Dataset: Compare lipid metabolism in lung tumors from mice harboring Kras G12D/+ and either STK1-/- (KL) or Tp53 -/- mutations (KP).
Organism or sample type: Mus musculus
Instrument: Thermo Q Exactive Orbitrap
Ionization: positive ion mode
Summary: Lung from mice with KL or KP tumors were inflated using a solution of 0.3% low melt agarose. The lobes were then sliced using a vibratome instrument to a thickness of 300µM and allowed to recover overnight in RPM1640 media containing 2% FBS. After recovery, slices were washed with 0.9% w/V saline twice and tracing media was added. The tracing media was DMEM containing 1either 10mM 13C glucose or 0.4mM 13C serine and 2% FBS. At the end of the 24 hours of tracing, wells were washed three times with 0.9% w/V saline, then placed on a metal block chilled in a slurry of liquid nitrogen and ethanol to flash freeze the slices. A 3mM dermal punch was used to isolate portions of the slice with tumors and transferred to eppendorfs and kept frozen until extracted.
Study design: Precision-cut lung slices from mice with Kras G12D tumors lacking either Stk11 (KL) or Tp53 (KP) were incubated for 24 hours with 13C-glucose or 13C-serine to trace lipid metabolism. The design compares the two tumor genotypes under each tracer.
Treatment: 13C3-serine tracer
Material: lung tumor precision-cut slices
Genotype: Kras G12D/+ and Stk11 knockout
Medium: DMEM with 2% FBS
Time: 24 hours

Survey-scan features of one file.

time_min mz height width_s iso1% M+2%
1.83 598.014 2.5e6 30 - -
1.83 262.925 2.1e6 21 - -
1.83 738.968 1.3e6 23 - -
1.84 299.009 2.0e6 25 - -
1.84 573.969 1.3e6 25 - -
1.84 435.008 8.8e5 30 - -
1.84 458.848 8.7e5 20 - -
1.84 402.886 6.0e5 20 - -
1.84 706.854 5.9e5 13 - -
1.84 491.966 1.7e6 25 - -
1.84 409.963 1.3e6 25 - -
1.84 400.889 8.4e5 19 - -
1.85 384.077 1.1e6 18 - -
1.85 508.934 6.0e5 19 - -
1.86 326.056 2.2e6 24 12 -
1.86 297.069 2.2e6 21 11 -
1.86 392.105 7.8e5 18 - -
1.86 737.975 7.7e5 23 - -
1.86 298.025 7.3e5 20 - -
1.87 298.064 1.8e6 21 - -
1.87 424.934 1.7e6 23 - -
1.87 608.104 1.1e6 15 - -
1.87 333.992 7.5e5 21 - -
1.87 448.143 7.3e5 18 - -
1.87 391.121 6.1e5 18 - -
1.88 679.013 6.7e6 29 18 6
1.88 290.086 1.1e6 25 - -
1.88 419.153 9.1e5 19 - -
1.88 670.943 6.4e5 21 - -
1.88 599.015 5.9e5 28 - -
1.88 287.146 5.8e5 26 - -
1.89 434.008 4.3e6 34 - -
1.89 302.074 4.3e6 18 9 -
1.89 526.101 3.1e6 15 - -
1.89 444.098 2.7e6 16 - -
1.89 500.992 1.4e6 34 - -
1.89 588.940 1.1e6 20 - -
1.89 355.046 7.3e5 16 - -
1.90 537.195 2.4e6 19 20 -
1.90 506.937 1.5e6 23 12 -
